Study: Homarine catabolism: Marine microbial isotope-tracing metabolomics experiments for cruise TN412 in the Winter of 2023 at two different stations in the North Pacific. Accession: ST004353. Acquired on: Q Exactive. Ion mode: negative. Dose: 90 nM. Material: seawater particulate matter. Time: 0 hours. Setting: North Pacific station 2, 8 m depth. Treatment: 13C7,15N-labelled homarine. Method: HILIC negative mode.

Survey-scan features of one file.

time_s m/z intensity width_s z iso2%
872 61.017 4.5e5 8 - -
874 90.970 1.8e6 30 - -
875 76.990 5.4e5 205 - -
878 120.056 1.2e6 31 - -
878 105.045 1.0e6 16 - -
878 130.040 8.0e5 23 - -
878 61.017 5.9e5 9 - -
888 61.987 1.5e6 17 - -
889 122.035 1.1e6 62 - -
890 82.040 8.1e5 20 - -
896 91.029 3.0e6 103 - -
896 132.056 2.5e6 48 - -
896 134.035 1.3e6 50 - -
896 130.040 9.8e5 78 - -
896 118.040 9.3e5 62 - -
896 159.067 7.4e5 103 - -
896 147.067 6.2e5 53 - -
896 121.040 5.6e5 22 - -
897 62.996 5.0e6 223 - -
897 109.040 4.4e6 51 - -
897 214.070 1.0e6 821 - -
897 81.045 9.7e5 40 - -
897 123.055 7.6e5 49 - -
897 137.940 6.5e5 32 - -
898 90.009 1.3e6 19 - -
899 156.012 4.8e6 297 - -
899 80.964 6.9e5 85 - -
899 174.937 5.0e5 17 - -
900 65.013 2.9e6 26 - -
900 216.897 2.8e6 27 - -
900 68.013 2.1e6 25 - -
900 96.941 1.8e6 5 - -
900 110.035 9.7e5 14 - -
900 121.051 8.6e5 41 - -
900 133.051 7.9e5 23 - -
900 69.008 7.0e5 8 - -
900 65.997 6.8e5 26 - -
901 79.956 4.7e6 15 - -
901 330.842 2.2e6 16 - -
901 96.959 1.1e9 17 1 4
901 194.927 1.3e8 15 1 9
901 106.040 2.3e7 25 1 -
901 107.035 7.6e6 14 - -
901 176.997 5.0e6 4 - -
901 145.051 3.0e6 8 - -
901 131.035 1.7e6 5 - -
901 105.045 1.6e6 32 - -
901 66.009 1.5e6 9 - -
901 120.056 1.4e6 7 - -
901 148.051 1.3e6 4 - -
901 163.062 1.3e6 25 - -
901 82.040 1.2e6 11 - -
901 176.916 1.2e6 13 - -
901 82.029 1.2e6 50 - -
901 157.051 1.1e6 22 - -
901 292.895 1.1e6 9 - -
901 171.067 8.8e5 47 - -
901 111.055 8.8e5 12 - -
901 150.066 8.2e5 4 - -
901 152.001 7.5e5 13 - -
901 108.019 6.3e5 25 - -
902 314.865 8.9e6 17 1 23
902 97.958 8.9e6 16 - -
902 412.832 7.4e5 14 - -
902 95.951 5.1e5 20 - -
902 100.959 4.6e5 15 - -
903 195.926 1.8e6 18 - -
903 96.942 1.8e6 13 - -
903 93.008 1.0e6 31 - -
904 96.713 9.4e5 13 - -
904 232.874 7.5e5 25 - -
905 97.206 9.9e5 13 - -
905 76.987 9.8e5 9 - -
905 217.897 5.4e5 14 - -
906 97.010 7.8e5 11 - -
907 218.893 6.4e5 26 - -
908 61.996 8.6e5 27 - -
909 216.909 2.1e6 18 - -
909 61.987 1.4e6 29 - -
909 138.937 6.5e5 29 - -
912 213.078 2.5e6 822 - -
912 61.001 7.4e5 33 - -
913 76.987 1.6e6 5 - -
915 212.075 2.3e7 822 - -
915 61.995 7.6e6 711 - -
918 136.939 3.9e6 31 - -
918 152.917 1.1e6 32 - -
919 62.996 5.2e6 488 - -
920 96.909 1.1e6 8 - -
921 118.941 1.1e6 13 - -
921 61.017 8.2e5 10 - -
923 61.017 4.9e5 11 - -
937 136.051 8.5e5 25 1 -
937 81.045 7.8e5 24 1 -
937 82.040 7.3e5 40 - -
948 93.008 4.5e5 11 - -
954 61.987 1.6e6 14 - -
965 68.013 1.0e6 13 - -
965 122.035 6.1e5 21 1 -
966 61.987 9.7e5 21 - -
966 66.009 6.5e5 13 - -
966 90.009 4.8e5 8 - -
966 76.990 4.7e5 142 - -
966 93.008 4.4e5 13 - -
986 61.987 9.1e5 6 - -
990 61.987 8.5e5 4 - -
998 61.987 8.4e5 11 - -
1016 61.987 7.9e5 14 - -
1018 61.987 8.0e5 4 - -
1018 120.056 6.0e5 23 - -
1021 94.979 8.0e5 49 - -
1024 61.987 8.3e5 16 - -
1030 116.927 1.1e6 61 - -
1037 91.029 1.7e6 81 1 3
1037 132.056 1.1e6 26 - -
1037 136.051 7.8e5 37 - -
1037 82.029 6.9e5 23 1 -
1037 120.056 6.7e5 48 - -
1037 134.035 6.2e5 62 1 -
1037 66.009 5.4e5 14 - -
1042 61.987 8.4e5 9 - -
1047 132.983 7.5e5 219 - -
1049 61.987 8.9e5 13 - -
1051 94.979 7.2e5 8 - -
1061 94.979 7.3e5 23 - -
1063 116.927 2.5e6 14 - -
1069 61.987 8.6e5 7 - -
1078 61.987 8.4e5 7 - -
1080 112.936 4.7e5 14 - -
1085 94.979 6.7e5 135 - -
1086 120.056 8.1e5 20 - -
1086 116.927 6.8e5 13 - -
1086 61.987 8.6e5 8 - -
1087 123.055 4.5e5 16 - -
1088 122.035 7.9e5 60 1 -
1091 61.987 7.9e5 7 - -
1091 76.987 4.6e5 8 - -
1098 122.035 6.3e5 7 - -
1098 116.927 5.5e5 6 - -
1103 61.987 8.3e5 13 - -
1103 116.927 5.4e5 7 - -
1103 61.017 5.0e5 8 - -
1105 122.035 7.8e5 14 - -
1106 82.029 7.2e5 36 - -
1106 81.045 5.7e5 41 - -
1110 76.987 5.7e5 4 - -
1125 116.927 6.1e5 32 - -
1126 61.987 7.8e5 44 - -
1129 90.009 4.7e5 26 - -
1130 118.040 5.8e5 45 - -
1132 120.056 6.7e5 28 - -
1132 76.987 5.3e5 8 - -
1133 132.056 1.3e6 103 - -
1133 136.051 8.7e5 64 - -
1133 82.029 7.1e5 20 1 -
1133 105.045 6.8e5 33 - -
1145 238.892 1.6e6 11 - -
1145 158.925 5.0e5 12 - -
1146 118.941 6.5e5 12 - -
1155 61.017 4.7e5 6 - -
1157 132.056 1.0e6 8 - -
1159 116.927 6.1e5 57 - -
1160 61.996 5.2e5 254 - -
1162 105.045 7.5e5 20 - -
1166 132.983 7.6e5 36 - -
1169 132.056 1.2e6 14 - -
1170 105.045 6.2e5 5 - -
1175 61.017 4.7e5 10 - -
1178 76.987 7.0e5 5 - -
1191 61.017 4.8e5 9 - -
1191 61.987 8.5e5 41 - -
1192 66.009 9.0e5 71 - -
1192 120.056 8.5e5 135 1 -
1192 82.040 6.8e5 103 - -
1192 90.009 6.7e5 66 - -
1192 76.990 4.7e5 141 - -
1205 76.987 7.0e5 20 - -
1206 107.035 3.0e6 141 1 -
1206 91.029 2.0e6 262 - -
1206 132.056 1.5e6 90 - -
1206 122.035 1.1e6 54 1 4
1206 145.051 1.0e6 140 - -
1206 82.029 9.3e5 46 - -
1206 131.035 9.1e5 70 - -
1206 105.045 8.9e5 50 - -
1206 121.051 8.8e5 29 1 -
1206 81.045 7.2e5 93 - -
1206 118.040 6.9e5 94 1 -
1206 130.040 6.6e5 136 1 -
1206 110.035 5.8e5 22 1 17
1206 123.055 5.7e5 141 1 6
1206 157.051 5.0e5 104 - -
1206 159.067 4.6e5 130 1 -
1206 107.043 4.6e5 121 - -
1213 122.035 7.8e5 7 - -
1218 80.964 4.5e5 135 - -
1222 61.987 8.4e5 22 - -
1222 94.979 6.0e5 31 - -
1244 76.990 4.9e5 94 - -
1247 61.987 8.1e5 17 - -
